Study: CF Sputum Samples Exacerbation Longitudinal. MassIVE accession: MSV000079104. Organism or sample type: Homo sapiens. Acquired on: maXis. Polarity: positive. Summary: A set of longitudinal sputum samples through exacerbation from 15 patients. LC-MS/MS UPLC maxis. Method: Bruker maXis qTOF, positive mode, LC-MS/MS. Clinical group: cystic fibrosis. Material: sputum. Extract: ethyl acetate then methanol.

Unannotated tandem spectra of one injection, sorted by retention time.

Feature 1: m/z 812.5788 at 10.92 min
> 50 %: [150.1285 184.0750 810.6102]
15–50 %: [117.0914 135.1086 148.1097 151.1280 226.9543 315.1906 498.9006 540.8854 540.8965 542.9411 608.8956 647.5731 704.7185 726.9272 743.5783 750.7820 809.5396 809.5834]
4–15 %: [134.0996 200.9490 208.9980 363.9388 403.9474 430.9117 437.0800 472.9124 474.9082 484.9578 543.9231 610.8889 647.9023 684.5144 746.5145]

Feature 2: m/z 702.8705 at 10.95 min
> 50 %: [226.9533]
15–50 %: [294.9443 362.9300]
4–15 %: [90.9810 121.1050 158.9623 169.1615 184.0742 227.9529 228.9620 243.9542 248.2533 265.9715 270.9762 279.2758 313.2749 337.2774 339.2899 364.2553 367.0931 396.8708 430.9169 431.1173 432.9167 496.3178 500.3919 517.9413 567.3491 615.5362 628.8152 635.4854 699.5593 700.6652]
≤ 4 %: [548.9514 569.3038 699.5136]

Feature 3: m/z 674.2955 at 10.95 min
> 50 %: [158.9658 200.9559 265.9678 336.9305 674.2969]
15–50 %: [90.9753 129.9901 132.9865 150.1293 175.9453 197.9758 226.9576 233.1593 235.0991 243.0225 261.1381 268.9522 270.9778 284.2936 362.9327 375.2484 380.2964 401.9251 404.9213 405.0882 459.4145 540.4421 587.5204 642.8262 671.6031 672.4256]
4–15 %: [266.9591 316.0356 357.0766 537.2545 560.4963]

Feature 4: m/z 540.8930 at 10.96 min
> 50 %: [264.2712]
15–50 %: [135.0035 200.9528 252.2716 264.3123 265.2744 282.2788]
4–15 %: [102.0850 109.1019 150.1268 158.9685 163.1561 165.0990 200.9885 201.9567 226.2461 226.9571 253.2783 254.1486 254.2829 265.9764 266.2728 269.9624 270.9798 282.3172 283.2807 284.2836 351.1631 375.9388 492.5595 493.5652 494.5592 499.2840 499.9825 504.4916 539.1982]

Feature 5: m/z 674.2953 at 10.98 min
> 50 %: [200.9549 265.9666 336.9321 674.3010]
15–50 %: [129.9901 158.9673 184.0783 197.9803 203.1414 226.9503 227.9526 243.9448 268.9430 268.9636 270.9824 282.3172 286.9508 294.9383 298.9129 333.9588 404.9155 404.9440 405.2525 425.0930 458.1953 472.9152 476.9706 506.8636 514.8885 536.4474 573.5236 605.4436 607.7987 671.5266 672.3276 672.6265]

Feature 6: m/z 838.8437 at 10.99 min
> 50 %: [226.9518 362.9298 430.9192]
15–50 %: [158.9648 294.9439 566.8910 768.5905 770.6108]
4–15 %: [155.0063 175.1253 184.0729 208.0001 299.9288 353.0789 361.2746 363.9273 366.9177 431.9280 498.9122 501.9023 549.0493 560.5010 562.5052 602.8679 634.8885 701.5469 706.7560 713.6063 766.5759 769.6057 773.5135 775.7834 789.8376 796.6143 807.4301 835.5751]

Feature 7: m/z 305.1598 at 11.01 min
> 50 %: [212.2403 305.1587]
15–50 %: [120.0800 211.2655 213.2430 249.1101 261.1573 273.1699 291.0955 301.7134 303.1879]
4–15 %: [211.9749 212.7492 214.1886 291.1566]

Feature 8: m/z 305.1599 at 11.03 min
> 50 %: [305.1577]
15–50 %: [176.0589 212.2378 213.2372 237.9548 263.1520 290.2031 303.1913]

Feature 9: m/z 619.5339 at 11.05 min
> 50 %: [619.5364]
15–50 %: [129.9878 133.0875 158.9660 200.9462 219.1304 221.9826 226.9519 227.9617 277.9437 298.9195 370.9161 372.1590 413.2483 414.2360 473.2572 510.5713 535.1161 617.4360 617.4510]
4–15 %: [100.1119 254.2740 263.1391 265.9682 270.9868 296.1529 415.2452 419.0214 420.9097 471.2591 478.5366 521.2030 560.5104 573.8763 588.8043 617.1484]

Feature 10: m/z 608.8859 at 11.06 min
> 50 %: [200.9546]
15–50 %: [158.9638 201.9574 226.9510 265.9620 270.9785 285.0189 313.1728 446.9251]
4–15 %: [129.9878 135.0022 202.9911 205.0777 210.1014 239.1075 239.9576 257.0919 275.0909 282.2805 282.3129 316.9880 336.9347 353.1313 405.9459 421.2323 486.7695 493.2367 494.5858 494.8735 510.5578 510.5893 562.5147 563.5394 578.5151 606.3997 607.3376]

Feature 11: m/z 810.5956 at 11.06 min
> 50 %: [150.1287 184.0743]
15–50 %: [97.1041 226.9552 265.9686 336.9286 472.9055 627.5279 628.5475 742.5675 810.5957]
4–15 %: [129.9923 134.0973 151.1332 158.9621 185.0787 200.9490 207.9960 242.9263 294.9451 337.2583 339.2899 362.9348 363.9350 401.9418 402.9561 404.9235 408.4157 452.4326 494.5714 495.5910 540.8956 619.5246 679.7324 747.5256 749.6002]

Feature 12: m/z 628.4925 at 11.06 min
> 50 %: [226.9546 560.5046]
15–50 %: [135.0092 147.0338 200.9474 216.9206 218.9154 230.9280 272.0001 272.0330 286.9609 290.0133 310.9017 314.9998 341.3495 353.2024 355.1762 369.1665 421.8738 426.8551 430.9644 433.3475 443.9051 474.8865 494.5679 497.2849 521.5893 545.8503 558.8154 561.5117 561.5251 562.8121 587.5880 624.6500 625.6437 626.5516]

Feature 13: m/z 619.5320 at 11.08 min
> 50 %: [619.5308]
4–15 %: [129.9833 158.9685 226.9537 230.9280 232.9375 237.1113 239.9823 254.2819 255.2889 258.2708 262.9486 265.9664 267.1055 276.9425 298.9190 336.9336 344.2125 362.9220 367.1808 376.2708 437.9084 456.8033 519.3645 531.4119 544.5445 550.3372 553.3901 577.3524 585.3757 604.6039 611.2020 616.5389 617.1459 617.4337 617.4733]

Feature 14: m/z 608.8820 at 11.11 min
> 50 %: [200.9545]
15–50 %: [90.9780 129.9874 221.0880 226.9528 265.9705 336.9297]
4–15 %: [135.0010 136.0031 158.9660 198.9762 211.0920 240.0995 243.9355 268.9413 270.9833 281.0513 305.2115 335.2194 337.1633 355.0787 356.4000 393.2473 404.2035 420.8730 446.8957 494.5736 516.8503 521.5802 540.4976 563.8986 605.4899 606.2737 606.3571 606.8031 607.3675]

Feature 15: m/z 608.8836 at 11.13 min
> 50 %: [200.9547]
15–50 %: [129.9855 135.0009 158.9680 226.9509 240.0964 244.9810 268.3038 270.9792 293.0137 299.9185 309.3176 321.2472 340.2547 364.9000 390.8593 407.2100 420.8444 466.8712]
4–15 %: [265.9579 282.3306 293.1432 294.9485 295.9440 300.0702 327.3507 336.9268 337.2876 355.0752 366.8948 428.0772 515.8328 546.3246 574.8541 606.6511 607.3719]

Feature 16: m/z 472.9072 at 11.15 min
> 50 %: [135.0026 200.9581 471.3467]
15–50 %: [125.0260 129.9911 158.9660 162.9478 162.9910 172.1148 226.9531 299.1676 392.2258 406.2627 413.2685 453.2542 454.3268 470.3004 470.3911 471.2288 471.3975]
4–15 %: [312.8700]

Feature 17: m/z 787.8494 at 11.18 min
> 50 %: [184.0741]
15–50 %: [106.9536 160.9697 183.0859 226.9520 229.1290 244.9842 283.0299 310.9298 311.0000 336.9454 352.2866 362.9258 367.0473 378.9108 406.9654 434.8900 446.9076 511.2821 550.6127 578.5198 602.8679 605.5494 606.5678 607.5289 620.5184 627.7527 768.5774 784.5898 785.5906]
4–15 %: [129.9923 158.9642 258.9685 265.9585 268.2646 311.9378]

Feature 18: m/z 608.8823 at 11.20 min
> 50 %: [336.9310 404.9157]
15–50 %: [135.0045 158.9653 200.9539 226.9556 265.9671 268.9431 268.9823 270.9805 282.3206 283.3012 313.0213 339.9671 362.9309 385.1632 406.9577 406.9748 472.9007 538.4037 539.3878 540.2894 540.8771 596.8141 607.3273]
4–15 %: [134.0212 150.9742 281.3049 333.9478 334.1042 339.0406 400.9012 402.9481 407.0654 446.8831 608.8835]

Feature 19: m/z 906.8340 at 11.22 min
> 50 %: [226.9514 362.9301 430.9153 566.8949]
15–50 %: [135.0092 139.0464 158.9635 240.2012 242.2072 244.1500 245.1088 249.1561 294.9470 362.9978 363.9251 401.9340 414.2887 431.9115 446.8957 451.8782 498.9052 500.8907 501.9112 502.6695 534.8630 585.1542 620.5234 634.9001 676.7987 707.3044 753.7690 768.5834 769.5891 770.6078 782.5798]
4–15 %: [247.1289]

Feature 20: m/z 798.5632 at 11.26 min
> 50 %: [136.1131]
15–50 %: [137.1176]
4–15 %: [121.0885 184.0749 226.9511]
≤ 4 %: [736.5339 795.5745 795.6093]

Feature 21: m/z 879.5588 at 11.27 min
> 50 %: [217.1072]
15–50 %: [226.9547]
4–15 %: [200.9585 214.1391 215.0900 215.1293 216.0831 216.1328 218.1946 221.1472 265.9658 270.9774 333.9572 336.9298 362.9252 401.9382 404.9187 406.9449 413.2685 430.9219 469.9323 472.9160 474.9549 514.8885 540.9082 582.8168 606.9012 608.8639 742.5651 746.5023 758.3931 759.8133 761.8060 782.6277 808.5771 810.6016]

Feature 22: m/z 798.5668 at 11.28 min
> 50 %: [136.1131]
15–50 %: [184.0761]
4–15 %: [121.0911 136.1541 137.1165 138.1177 146.9869 226.9559 782.5832 795.6263 796.6114]
≤ 4 %: [133.0783 195.0037 466.8239 510.4049 712.4637 739.4779]

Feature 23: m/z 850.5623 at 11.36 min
> 50 %: [189.1406 226.9542 430.9166 782.5768]
15–50 %: [150.1292 202.9911 211.1238 265.9651 270.9672 294.9417 362.9245 363.9274 404.9320 412.9125 442.9412 472.9066 474.9516 489.1039 510.9221 518.2856 542.9295 566.8801 567.0505 575.8519 610.9380 647.8922 681.8302 742.7465 760.5156 779.9797 782.6444 783.5742 783.6469 790.5649 806.8194 848.6693]

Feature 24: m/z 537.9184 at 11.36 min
> 50 %: [129.9879 200.9557]
15–50 %: [130.9904 158.9652 217.9301 226.9559 254.2891 255.2921 264.2702 265.9643 266.2844 371.1615 494.5681 522.5370]
4–15 %: [184.9190 197.9808 198.9481 201.1183 218.9243 260.8905 283.3180 284.3021 307.1547 334.2025 338.9087 362.8575 380.4439 412.8398 439.2838 492.2869 492.5517 493.5329 493.5683 504.5184 514.8704 535.2589]

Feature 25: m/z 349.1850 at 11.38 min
> 50 %: [349.1882]
15–50 %: [223.1406 321.2401 347.3100]

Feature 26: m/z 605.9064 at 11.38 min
> 50 %: [200.9530 265.9625]
15–50 %: [70.0993 115.1228 129.9906 130.9881 158.9660 184.8270 197.9754 221.9767 226.2192 226.9498 228.9573 268.9519 366.9177 371.2497 405.0722 472.3874 511.1471 600.5100 603.3615 603.4078 603.4724]
4–15 %: [266.9688 268.0137 282.1099 282.3306 331.9904 336.9346 399.8778 459.3505 488.3735 537.5590 539.5865 572.8089 602.4575]

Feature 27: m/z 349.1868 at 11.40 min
> 50 %: [349.1819]
15–50 %: [150.1292 184.0675 249.1101 276.8034 283.0936 287.1632 337.1852]
4–15 %: [276.7803]

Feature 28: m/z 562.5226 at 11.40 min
> 50 %: [158.9679 562.5265]
15–50 %: [122.9539 129.9878 134.9999 154.9939 207.1033 220.9253 226.9541 291.1464 294.9477 301.2158 305.1629 308.9187 357.1476 389.2321 398.8914 406.9088 434.8942 439.2129 452.8264 510.5758 518.3581 539.1752 559.4460 559.5273 560.5373]
4–15 %: [438.4583 525.8614]

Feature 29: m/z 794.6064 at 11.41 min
> 50 %: [184.0746 226.9523]
15–50 %: [121.0963 130.1603 136.1147 137.1171 158.9641 159.9663 200.9546 208.0036 270.9934 369.2048 389.0201 406.9570 420.8947 422.8800 430.9291 448.9511 490.9057 494.5822 501.5011 529.8624 540.9048 548.8115 551.4722 574.4868 588.5339 605.6124 610.5544 656.5905 723.5506 735.5462 776.8314 790.5256 792.5847 794.6124]

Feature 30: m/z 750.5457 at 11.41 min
> 50 %: [226.9551 747.6174]
15–50 %: [158.9610 184.0783 216.9294 265.9618 265.9845 270.9904 307.9680 339.0663 359.2612 362.2891 379.0438 388.2550 404.9160 412.0960 474.9410 498.9105 576.3295 605.5494 606.5575 609.3600 610.9036 611.5334 613.5613 619.9633 685.4437 701.2991 705.5165 709.3964 746.6073 747.5311 748.5227 748.6012 748.6208 750.5521]

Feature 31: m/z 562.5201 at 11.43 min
> 50 %: [226.9547 562.5160]
15–50 %: [129.9878 150.1268 158.9631 162.9427 189.0637 197.0690 218.9243 223.0930 225.8900 226.9831 246.9037 271.9082 277.1844 308.9097 356.1671 379.1872 382.8661 404.1995 419.2251 450.8170 476.3231 507.1862 520.5807 541.4512 559.3738 559.5370 560.3644 560.4586 560.5184]
4–15 %: [195.0959 298.9060 495.2071 496.5706 553.8912]

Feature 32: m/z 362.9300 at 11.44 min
> 50 %: [158.9668 230.0639]
15–50 %: [90.9772 123.0378 160.9697 226.9556 231.1640 232.0636 242.0555 344.2716 350.1866]
4–15 %: [161.1313 221.8611]

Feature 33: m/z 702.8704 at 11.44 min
> 50 %: [226.9535]
15–50 %: [294.9402 362.9328]
4–15 %: [125.0082 136.1145 158.9641 177.1618 184.0814 224.9697 227.9587 228.9579 267.2551 279.2791 298.0293 337.2839 339.2917 340.2963 363.9301 430.9112 432.9291 434.1599 441.8696 456.8416 485.2690 497.3692 498.9021 561.3871]
≤ 4 %: [221.9767 237.9702 265.9650 338.2825 383.8988 390.8711 447.3207 496.2070 502.9060]

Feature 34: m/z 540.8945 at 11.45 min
> 50 %: [129.9879 200.9533]
15–50 %: [134.0235 135.0014 158.9689 162.9427 226.9554 230.9915 242.9418 270.9820 296.3310 441.2590 538.3483]
4–15 %: [130.1626 159.8455 197.9772 198.9762 227.0671 256.3075 265.9653 282.3172 284.3088 336.9331 362.9409 405.9218 441.3259 452.0644 472.3398 500.3474 520.4854 522.5169 522.5561 524.3519 538.6069 539.2491 539.3878]

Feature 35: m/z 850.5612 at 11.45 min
> 50 %: [782.5731]
15–50 %: [135.0022 189.1410 196.0979 226.9552 271.9771 362.9375 430.9098 446.9000 534.8583 536.8809 602.8972 634.8884 670.8525 692.8039 723.4986 753.9110 757.5219 783.5769]
4–15 %: [150.1292 154.9716 158.9610 184.0675 185.0733 265.1056 265.9650 295.9337 404.9120 432.9250 442.8742 472.9282 504.3307 642.5992 646.6415 789.6194 847.7389]

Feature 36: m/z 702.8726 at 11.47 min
> 50 %: [226.9543]
15–50 %: [158.9680 294.9395 362.9301]
4–15 %: [160.9671 184.0739 228.9575 279.2697 337.8324 339.2920 363.9443 364.2617 391.0246 398.2318 430.9198 496.8367 570.5391 612.3309 634.8884]
≤ 4 %: [120.9868 197.9780 227.9581 230.9250 281.9462 288.0610 319.2385 326.9979 340.2972 378.9276 382.3017 478.9285 498.9194 561.4956 574.1672 624.8291 626.3722]

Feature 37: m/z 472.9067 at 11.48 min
> 50 %: [135.0016 200.9556 270.9727 471.3311]
15–50 %: [129.9913 132.9864 158.9638 159.9688 201.9574 226.9501 257.9286 266.9884 291.1600 308.1252 315.1906 470.5638 471.2245 471.3714]
4–15 %: [159.0413 202.8550 277.2241 468.4464]

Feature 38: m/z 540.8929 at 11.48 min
> 50 %: [200.9553]
15–50 %: [135.0034]
4–15 %: [123.0489 129.9888 132.9891 137.0821 139.0347 158.9685 174.9568 197.9780 221.9708 226.9515 230.9220 254.2914 267.1054 270.9737 280.9979 282.3172 283.3246 290.8884 301.1087 312.3175 323.8600 336.9390 348.8881 359.9367 402.8402 409.2285 423.2607 467.8651 488.8442 492.5543 516.8458 520.7896 523.5137 538.5930]

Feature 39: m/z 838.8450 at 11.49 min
> 50 %: [226.9545 362.9280 430.9152]
15–50 %: [270.9836 294.9394 432.9167 498.9100 566.8876 769.5998 769.6398]
4–15 %: [133.0829 158.9641 173.0796 227.9556 239.9669 360.9116 361.2763 363.9391 364.9418 391.9185 427.0648 431.9524 434.8859 466.8411 476.3709 526.3224 559.9028 633.2898 637.9109 652.6017 694.6426 706.2885 709.5365 768.6000 770.5042 796.6255]

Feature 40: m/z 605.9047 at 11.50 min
> 50 %: [200.9510 226.9550 265.9669]
15–50 %: [129.9916 136.1191 146.9852 158.9654 196.1453 199.9853 280.1678 288.2198 290.8850 301.2227 312.8840 336.9368 349.2339 357.1594 365.2232 366.9025 401.9459 409.1682 423.9407 460.3492 558.8060 579.7747 603.5378]
4–15 %: [159.9688 197.9780 209.1936 211.2135 326.3145 329.2402 394.8869 476.3883 477.2487 493.4329]
